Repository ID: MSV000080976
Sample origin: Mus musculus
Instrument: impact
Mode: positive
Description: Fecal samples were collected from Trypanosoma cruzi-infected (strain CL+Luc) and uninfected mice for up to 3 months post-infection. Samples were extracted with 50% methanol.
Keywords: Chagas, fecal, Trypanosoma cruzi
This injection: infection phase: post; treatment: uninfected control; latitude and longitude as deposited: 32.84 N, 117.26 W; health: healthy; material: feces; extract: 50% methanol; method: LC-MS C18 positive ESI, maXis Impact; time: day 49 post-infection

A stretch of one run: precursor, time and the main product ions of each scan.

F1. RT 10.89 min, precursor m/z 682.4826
MZ 117.0958 intensity 768,
MZ 175.1368 intensity 545,
MZ 313.2017 intensity 356,
MZ 373.2398 intensity 489,
MZ 375.2372 intensity 572,
MZ 380.2491 intensity 598,
MZ 389.2533 intensity 731,
MZ 402.2608 intensity 659,
MZ 409.2694 intensity 619,
MZ 431.2831 intensity 850,
MZ 433.2784 intensity 799,
MZ 438.2897 intensity 683,
MZ 438.7925 intensity 370,
MZ 447.2942 intensity 999,
MZ 460.3027 intensity 775,
MZ 467.3113 intensity 639,
MZ 489.3237 intensity 694,
MZ 491.3209 intensity 657,
MZ 496.3316 intensity 459,
MZ 505.3359 intensity 930,
MZ 518.3433 intensity 492,
MZ 549.3615 intensity 571,
MZ 563.3771 intensity 703,
MZ 607.4036 intensity 662,
MZ 621.4200 intensity 803,
MZ 665.4463 intensity 829,
MZ 679.4606 intensity 775,
MZ 680.4658 intensity 414

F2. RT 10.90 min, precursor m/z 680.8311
MZ 117.0954 intensity 999,
MZ 157.1260 intensity 459,
MZ 175.1367 intensity 702,
MZ 233.1777 intensity 428,
MZ 375.2360 intensity 508,
MZ 380.2480 intensity 474,
MZ 389.2519 intensity 790,
MZ 402.2612 intensity 541,
MZ 409.2697 intensity 572,
MZ 431.2812 intensity 786,
MZ 433.2791 intensity 914,
MZ 438.2909 intensity 691,
MZ 447.2948 intensity 978,
MZ 460.3036 intensity 684,
MZ 467.3137 intensity 551,
MZ 489.3232 intensity 628,
MZ 491.3198 intensity 768,
MZ 496.3312 intensity 430,
MZ 505.3354 intensity 862,
MZ 518.3459 intensity 531,
MZ 549.3651 intensity 637,
MZ 563.3764 intensity 789,
MZ 607.4034 intensity 780,
MZ 621.4181 intensity 888,
MZ 665.4454 intensity 902,
MZ 677.4601 intensity 418,
MZ 677.7095 intensity 619,
MZ 677.9584 intensity 515

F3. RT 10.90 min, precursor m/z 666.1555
MZ 117.0958 intensity 514,
MZ 157.1263 intensity 262,
MZ 175.1364 intensity 519,
MZ 233.1779 intensity 275,
MZ 313.2011 intensity 257,
MZ 331.2119 intensity 275,
MZ 351.2278 intensity 270,
MZ 371.2415 intensity 295,
MZ 380.2480 intensity 442,
MZ 389.2530 intensity 696,
MZ 409.2694 intensity 533,
MZ 409.7704 intensity 245,
MZ 438.2904 intensity 622,
MZ 438.7908 intensity 252,
MZ 447.2954 intensity 999,
MZ 467.3116 intensity 618,
MZ 467.8124 intensity 264,
MZ 496.3335 intensity 401,
MZ 496.8334 intensity 243,
MZ 505.3362 intensity 860,
MZ 525.3550 intensity 305,
MZ 563.3782 intensity 778,
MZ 564.3791 intensity 243,
MZ 621.4189 intensity 780,
MZ 622.4219 intensity 270,
MZ 662.7894 intensity 253,
MZ 663.1173 intensity 410,
MZ 663.4536 intensity 252

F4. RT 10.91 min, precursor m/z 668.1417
MZ 117.0955 intensity 595,
MZ 175.1362 intensity 361,
MZ 186.1284 intensity 289,
MZ 233.1778 intensity 282,
MZ 313.2015 intensity 316,
MZ 351.2273 intensity 348,
MZ 371.2444 intensity 290,
MZ 380.2501 intensity 514,
MZ 380.7500 intensity 287,
MZ 389.2529 intensity 734,
MZ 409.2687 intensity 748,
MZ 409.7704 intensity 347,
MZ 438.2892 intensity 758,
MZ 438.7907 intensity 382,
MZ 447.2938 intensity 999,
MZ 448.2973 intensity 282,
MZ 467.3116 intensity 832,
MZ 467.8137 intensity 328,
MZ 496.3324 intensity 681,
MZ 496.8345 intensity 343,
MZ 505.3357 intensity 839,
MZ 525.3530 intensity 422,
MZ 525.8544 intensity 268,
MZ 554.3757 intensity 298,
MZ 563.3773 intensity 753,
MZ 621.4191 intensity 767,
MZ 622.4219 intensity 271,
MZ 666.4523 intensity 324

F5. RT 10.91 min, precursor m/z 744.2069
MZ 99.0855 intensity 455,
MZ 115.0795 intensity 434,
MZ 117.0956 intensity 999,
MZ 157.1257 intensity 517,
MZ 175.1369 intensity 610,
MZ 233.1770 intensity 451,
MZ 389.2536 intensity 501,
MZ 391.2332 intensity 404,
MZ 409.2700 intensity 377,
MZ 410.2608 intensity 426,
MZ 438.2888 intensity 389,
MZ 439.2794 intensity 501,
MZ 447.2946 intensity 676,
MZ 468.3050 intensity 512,
MZ 497.3237 intensity 478,
MZ 505.3354 intensity 639,
MZ 507.3163 intensity 347,
MZ 526.3427 intensity 359,
MZ 563.3782 intensity 549,
MZ 621.4172 intensity 460,
MZ 623.3987 intensity 369,
MZ 679.4603 intensity 500,
MZ 681.4423 intensity 384,
MZ 737.5056 intensity 582,
MZ 739.4833 intensity 476,
MZ 740.4904 intensity 470,
MZ 740.8323 intensity 443,
MZ 741.1677 intensity 382

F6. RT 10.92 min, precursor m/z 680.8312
MZ 117.0957 intensity 979,
MZ 157.1265 intensity 464,
MZ 175.1373 intensity 776,
MZ 233.1784 intensity 525,
MZ 373.2422 intensity 513,
MZ 375.2378 intensity 616,
MZ 380.2474 intensity 517,
MZ 389.2532 intensity 748,
MZ 402.2618 intensity 613,
MZ 409.2686 intensity 572,
MZ 431.2827 intensity 819,
MZ 433.2788 intensity 819,
MZ 438.2909 intensity 641,
MZ 447.2954 intensity 999,
MZ 460.3040 intensity 764,
MZ 467.3119 intensity 636,
MZ 489.3213 intensity 585,
MZ 491.3209 intensity 843,
MZ 496.3335 intensity 505,
MZ 505.3363 intensity 956,
MZ 518.3449 intensity 512,
MZ 549.3624 intensity 713,
MZ 563.3784 intensity 883,
MZ 607.4042 intensity 672,
MZ 621.4197 intensity 807,
MZ 665.4462 intensity 968,
MZ 677.7111 intensity 601,
MZ 677.9604 intensity 526

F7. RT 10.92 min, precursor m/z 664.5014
MZ 117.0959 intensity 521,
MZ 157.1085 intensity 242,
MZ 175.1368 intensity 420,
MZ 186.1284 intensity 321,
MZ 233.1783 intensity 251,
MZ 313.2008 intensity 335,
MZ 331.2129 intensity 232,
MZ 351.2281 intensity 298,
MZ 371.2433 intensity 245,
MZ 380.2489 intensity 560,
MZ 389.2529 intensity 809,
MZ 409.2695 intensity 765,
MZ 409.7718 intensity 280,
MZ 438.2905 intensity 816,
MZ 438.7929 intensity 315,
MZ 447.2954 intensity 999,
MZ 467.3124 intensity 662,
MZ 467.8145 intensity 333,
MZ 496.3328 intensity 563,
MZ 496.8334 intensity 292,
MZ 505.3357 intensity 930,
MZ 506.3394 intensity 225,
MZ 525.3535 intensity 439,
MZ 525.8569 intensity 254,
MZ 554.3759 intensity 259,
MZ 563.3773 intensity 821,
MZ 621.4199 intensity 893,
MZ 622.4231 intensity 280

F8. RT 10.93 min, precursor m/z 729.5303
MZ 99.0852 intensity 401,
MZ 115.0800 intensity 352,
MZ 117.0953 intensity 999,
MZ 157.1260 intensity 575,
MZ 175.1362 intensity 780,
MZ 233.1777 intensity 485,
MZ 389.2530 intensity 594,
MZ 405.2498 intensity 427,
MZ 409.2703 intensity 522,
MZ 431.2833 intensity 349,
MZ 438.2909 intensity 452,
MZ 446.2871 intensity 442,
MZ 447.2927 intensity 768,
MZ 463.2885 intensity 406,
MZ 467.3122 intensity 393,
MZ 475.3087 intensity 500,
MZ 504.3283 intensity 563,
MZ 505.3366 intensity 688,
MZ 533.3483 intensity 416,
MZ 563.3783 intensity 632,
MZ 579.3718 intensity 374,
MZ 621.4216 intensity 530,
MZ 637.4124 intensity 412,
MZ 679.4620 intensity 640,
MZ 682.4666 intensity 424,
MZ 695.4559 intensity 547,
MZ 726.1573 intensity 471,
MZ 726.4919 intensity 693

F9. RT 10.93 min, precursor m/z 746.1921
MZ 99.0857 intensity 552,
MZ 117.0955 intensity 808,
MZ 157.1259 intensity 430,
MZ 175.1359 intensity 568,
MZ 333.1909 intensity 432,
MZ 380.2483 intensity 486,
MZ 381.2432 intensity 601,
MZ 389.2520 intensity 665,
MZ 391.2330 intensity 522,
MZ 409.2702 intensity 706,
MZ 410.2619 intensity 659,
MZ 438.2902 intensity 802,
MZ 439.2821 intensity 855,
MZ 447.2950 intensity 885,
MZ 467.3125 intensity 628,
MZ 468.3025 intensity 999,
MZ 496.3337 intensity 557,
MZ 497.3230 intensity 861,
MZ 505.3346 intensity 695,
MZ 526.3436 intensity 672,
MZ 526.8446 intensity 509,
MZ 555.3652 intensity 740,
MZ 563.3752 intensity 709,
MZ 584.3845 intensity 477,
MZ 621.4188 intensity 656,
MZ 679.4635 intensity 755,
MZ 737.5037 intensity 877,
MZ 739.4844 intensity 624

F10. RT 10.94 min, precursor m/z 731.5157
MZ 99.0853 intensity 499,
MZ 117.0958 intensity 999,
MZ 157.1266 intensity 490,
MZ 175.1376 intensity 479,
MZ 233.1784 intensity 428,
MZ 380.2495 intensity 542,
MZ 388.2464 intensity 488,
MZ 389.2531 intensity 586,
MZ 405.2473 intensity 578,
MZ 409.2701 intensity 608,
MZ 417.2659 intensity 542,
MZ 424.2754 intensity 458,
MZ 438.2899 intensity 518,
MZ 446.2876 intensity 855,
MZ 447.2964 intensity 832,
MZ 460.3050 intensity 466,
MZ 463.2906 intensity 560,
MZ 467.3127 intensity 600,
MZ 475.3080 intensity 734,
MZ 496.3338 intensity 581,
MZ 504.3307 intensity 815,
MZ 504.8330 intensity 508,
MZ 505.3351 intensity 788,
MZ 533.3497 intensity 604,
MZ 563.3793 intensity 756,
MZ 621.4187 intensity 671,
MZ 679.4635 intensity 732,
MZ 695.4556 intensity 456

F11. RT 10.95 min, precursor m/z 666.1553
MZ 117.0957 intensity 558,
MZ 157.1083 intensity 218,
MZ 175.1369 intensity 421,
MZ 186.1285 intensity 260,
MZ 233.1788 intensity 228,
MZ 313.2028 intensity 304,
MZ 351.2284 intensity 233,
MZ 371.2432 intensity 258,
MZ 380.2493 intensity 464,
MZ 389.2535 intensity 771,
MZ 409.2700 intensity 656,
MZ 409.7719 intensity 281,
MZ 438.2915 intensity 659,
MZ 438.7950 intensity 322,
MZ 447.2953 intensity 999,
MZ 448.2993 intensity 254,
MZ 467.3129 intensity 678,
MZ 467.8144 intensity 306,
MZ 496.3331 intensity 497,
MZ 496.8358 intensity 261,
MZ 505.3375 intensity 875,
MZ 506.3403 intensity 240,
MZ 525.3547 intensity 309,
MZ 525.8547 intensity 217,
MZ 563.3788 intensity 780,
MZ 564.3814 intensity 231,
MZ 621.4203 intensity 832,
MZ 622.4236 intensity 306

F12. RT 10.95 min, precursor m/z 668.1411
MZ 117.0956 intensity 475,
MZ 157.1084 intensity 261,
MZ 175.1371 intensity 363,
MZ 186.1273 intensity 320,
MZ 313.2017 intensity 305,
MZ 331.2117 intensity 282,
MZ 351.2281 intensity 332,
MZ 371.2447 intensity 285,
MZ 380.2492 intensity 579,
MZ 380.7509 intensity 249,
MZ 389.2534 intensity 754,
MZ 409.2707 intensity 783,
MZ 409.7727 intensity 344,
MZ 438.2915 intensity 842,
MZ 438.7920 intensity 380,
MZ 447.2956 intensity 999,
MZ 467.3116 intensity 805,
MZ 467.8149 intensity 423,
MZ 496.3329 intensity 681,
MZ 496.8365 intensity 320,
MZ 505.3370 intensity 823,
MZ 525.3538 intensity 478,
MZ 525.8558 intensity 278,
MZ 554.3752 intensity 302,
MZ 563.3788 intensity 736,
MZ 564.3829 intensity 259,
MZ 621.4199 intensity 788,
MZ 622.4216 intensity 266
